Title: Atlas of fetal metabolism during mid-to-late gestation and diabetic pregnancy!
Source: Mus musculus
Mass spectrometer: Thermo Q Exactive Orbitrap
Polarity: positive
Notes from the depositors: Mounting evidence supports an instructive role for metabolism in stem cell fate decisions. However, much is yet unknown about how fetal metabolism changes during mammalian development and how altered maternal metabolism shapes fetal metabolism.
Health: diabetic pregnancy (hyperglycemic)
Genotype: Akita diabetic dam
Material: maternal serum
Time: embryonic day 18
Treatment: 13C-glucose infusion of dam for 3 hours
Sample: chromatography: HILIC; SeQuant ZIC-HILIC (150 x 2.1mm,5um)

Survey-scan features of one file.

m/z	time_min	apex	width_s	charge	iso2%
354.778	17.09	1.7e5	16	-	-
462.766	17.09	1.3e5	16	-	-
160.880	17.09	1.3e5	20	-	-
608.749	17.09	1.3e5	13	-	-
424.811	17.09	1.0e5	16	-	-
160.895	17.09	1.0e5	13	-	-
524.767	17.09	1.0e5	16	-	-
706.706	17.09	9.2e4	13	-	-
728.688	17.09	8.9e4	13	-	-
744.662	17.09	7.5e4	13	-	-
482.751	17.09	7.1e4	13	-	-
420.750	17.09	6.8e4	16	-	-
646.705	17.09	6.6e4	16	-	-
356.776	17.09	5.8e4	13	-	-
546.749	17.09	5.6e4	13	-	-
582.706	17.09	4.8e4	16	-	-
806.662	17.09	4.8e4	13	-	-
302.809	17.09	4.5e4	16	-	-
232.040	17.09	3.9e4	41	-	-
220.863	17.09	3.9e4	16	-	-
766.643	17.09	3.5e4	20	-	-
626.723	17.09	3.3e4	13	-	-
928.600	17.09	3.3e4	13	-	-
364.809	17.09	2.7e4	13	-	-
520.706	17.09	2.6e4	13	-	-
682.661	17.09	2.5e4	20	-	-
351.098	17.09	2.1e4	17	-	-
130.952	17.09	1.8e4	17	-	-
438.787	17.14	3.8e5	17	-	-
622.725	17.14	2.8e5	16	-	-
140.917	17.14	2.6e5	23	-	-
180.871	17.14	2.5e5	20	-	-
234.839	17.14	2.3e5	17	-	-
316.784	17.14	2.0e5	17	-	-
538.743	17.14	1.9e5	17	-	-
440.785	17.14	1.3e5	17	-	-
624.723	17.14	1.3e5	13	-	-
176.850	17.14	1.3e5	20	-	-
176.902	17.14	1.2e5	17	-	-
176.867	17.14	1.1e5	17	-	-
660.680	17.14	1.1e5	17	-	-
560.724	17.14	1.0e5	16	-	-
240.873	17.14	9.6e4	20	-	-
176.883	17.14	7.9e4	17	-	-
400.766	17.14	7.8e4	16	-	-
240.885	17.14	7.7e4	23	-	-
94.940	17.14	7.7e4	13	-	-
662.679	17.14	7.0e4	17	-	-
94.905	17.14	7.0e4	16	-	-
722.680	17.14	6.6e4	17	-	-
562.723	17.14	4.6e4	13	-	-
280.827	17.14	4.3e4	17	-	-
844.617	17.14	4.3e4	17	-	-
98.926	17.14	4.3e4	23	-	-
746.660	17.14	4.3e4	13	-	-
724.679	17.14	4.2e4	17	-	-
762.635	17.14	4.1e4	10	-	-
498.724	17.14	3.9e4	13	-	-
94.927	17.14	3.6e4	16	-	-
318.782	17.14	3.3e4	13	-	-
178.847	17.14	3.1e4	20	-	-
824.634	17.14	3.0e4	10	-	-
178.899	17.14	3.0e4	17	-	-
183.919	17.14	2.6e4	17	-	-
176.859	17.14	2.6e4	13	-	-
178.865	17.14	2.4e4	13	-	-
198.898	17.14	2.3e4	20	-	-
860.591	17.14	2.2e4	17	-	-
236.837	17.14	2.2e4	17	-	-
944.572	17.14	1.8e4	17	-	-
798.590	17.14	1.7e4	17	-	-
882.571	17.14	1.7e4	17	-	-
476.742	17.20	2.4e5	17	-	-
638.698	17.20	1.6e5	20	-	-
176.899	17.20	1.3e5	17	-	-
414.742	17.20	1.1e5	17	-	-
176.937	17.20	1.1e5	23	-	-
176.869	17.20	1.0e5	13	-	-
478.740	17.20	9.5e4	20	-	-
243.980	17.20	8.7e4	30	-	-
640.697	17.20	8.3e4	20	-	-
540.741	17.20	7.1e4	17	-	-
370.752	17.20	6.7e4	13	-	-
94.955	17.20	6.6e4	14	-	-
176.814	17.20	6.3e4	13	-	-
94.906	17.20	5.7e4	17	-	-
676.654	17.20	5.3e4	17	-	-
576.698	17.20	5.2e4	17	-	-
738.653	17.20	5.2e4	17	-	-
760.636	17.20	4.8e4	17	-	-
416.740	17.20	4.3e4	13	-	-
94.933	17.20	3.9e4	17	-	-
380.782	17.20	3.4e4	13	-	-
740.652	17.20	3.4e4	17	-	-
678.652	17.20	3.3e4	17	-	-
254.864	17.20	3.1e4	17	-	-
342.826	17.20	3.0e4	13	-	-
776.610	17.20	3.0e4	17	-	-
578.696	17.20	2.9e4	17	-	-
176.891	17.20	2.8e4	10	-	-
178.937	17.20	2.3e4	13	-	-
180.877	17.20	2.1e4	13	-	-
281.838	17.20	1.9e4	14	-	-
336.809	17.20	1.9e4	24	-	-
778.608	17.20	1.8e4	17	-	-
840.607	17.20	1.8e4	14	-	-
842.611	17.20	1.4e4	14	-	-
141.113	17.20	1.2e4	342	-	-
288.006	17.25	1.0e5	34	-	-
143.926	17.25	7.8e4	24	-	-
89.069	17.25	6.2e4	31	-	-
198.922	17.25	6.0e4	34	-	-
277.094	17.25	5.4e4	48	-	-
172.919	17.25	3.8e4	27	-	-
199.893	17.25	3.6e4	20	-	-
290.003	17.25	1.7e4	24	-	-
256.860	17.25	1.5e4	21	-	-
862.589	17.25	1.5e4	14	-	-
742.654	17.25	1.4e4	17	-	-
157.979	17.25	1.4e4	24	-	-
216.909	17.25	1.4e4	28	-	-
212.177	17.25	1.4e4	14	-	-
145.924	17.25	1.1e4	14	-	-
94.941	17.31	4.3e4	14	-	-
94.933	17.31	2.7e4	10	-	-
279.092	17.31	7.8e3	54	-	-
250.095	17.31	7.7e3	18	-	-
194.138	17.37	7.4e3	328	-	-
488.759	17.43	5.3e3	18	-	-
118.050	17.49	5.7e3	115	-	-
167.081	17.49	5.0e3	29	-	-
180.101	17.49	4.0e3	79	-	-
212.012	17.54	2.8e4	25	-	-
218.102	17.54	9.0e3	32	-	-
444.770	17.54	6.1e3	15	-	-
406.774	17.54	5.6e3	14	-	-
117.139	17.54	5.6e3	104	-	-
287.221	17.54	4.2e3	97	-	-
320.836	17.60	9.6e3	14	-	-
137.081	17.60	7.2e3	274	-	-
226.910	17.60	6.5e3	14	-	-
127.112	17.60	4.2e3	115	-	-
212.175	17.67	2.8e4	29	-	-
208.938	17.67	2.5e4	25	-	-
238.890	17.67	2.0e4	22	-	-
290.883	17.67	1.8e4	43	-	-
574.803	17.67	1.1e4	32	-	-
268.863	17.67	1.0e4	29	-	-
450.803	17.67	7.7e3	18	-	-
268.901	17.67	7.0e3	29	-	-
368.818	17.67	5.1e3	14	-	-
206.102	17.67	4.4e3	115	-	-
266.865	17.72	6.4e4	29	-	-
328.865	17.72	3.2e4	25	-	-
212.129	17.72	2.8e4	54	-	-
350.847	17.72	2.0e4	29	-	-
196.877	17.72	1.4e4	29	-	-
412.847	17.72	1.3e4	29	-	-
211.957	17.72	9.1e3	76	-	-
192.964	17.72	8.6e3	32	-	-
218.891	17.72	8.3e3	22	-	-
356.855	17.72	8.0e3	32	-	-
316.867	17.72	7.6e3	14	-	-
390.865	17.72	6.8e3	18	-	-
235.956	17.72	6.8e3	136	-	-
258.852	17.72	5.5e3	25	-	-
351.130	17.72	5.3e3	32	-	-
156.945	17.79	2.3e4	58	-	-
222.917	17.79	1.9e4	43	-	-
272.032	17.79	1.6e4	61	-	-
334.873	17.79	1.4e4	43	-	-
234.922	17.79	1.1e4	54	-	-
394.845	17.79	1.0e4	39	-	-
200.935	17.79	8.5e3	36	-	-
500.868	17.79	8.3e3	51	-	-
558.829	17.79	7.8e3	22	-	-
228.006	17.79	7.0e3	65	-	-
212.940	17.79	6.6e3	47	-	-
244.924	17.79	6.3e3	29	-	-
117.066	17.79	5.7e3	322	-	-
202.885	17.79	5.5e3	43	-	-
118.100	17.79	5.3e3	260	-	-
382.840	17.79	5.0e3	21	-	-
418.855	17.79	4.7e3	21	-	-
250.891	17.84	4.6e4	43	-	-
142.026	17.84	2.5e4	108	-	-
218.042	17.84	2.2e4	68	-	-
158.922	17.84	1.9e4	65	-	-
228.909	17.84	1.1e4	36	-	-
274.909	17.84	1.1e4	68	-	-
290.909	17.84	1.0e4	43	-	-
396.873	17.84	9.3e3	47	-	-
196.937	17.84	7.2e3	39	-	-
278.911	17.84	7.0e3	57	-	-
300.894	17.84	7.0e3	54	-	-
242.910	17.84	6.9e3	43	-	-
242.877	17.84	6.8e3	43	-	-
308.881	17.84	6.0e3	47	-	-
356.014	17.84	5.7e3	39	-	-
312.024	17.84	5.6e3	36	-	-
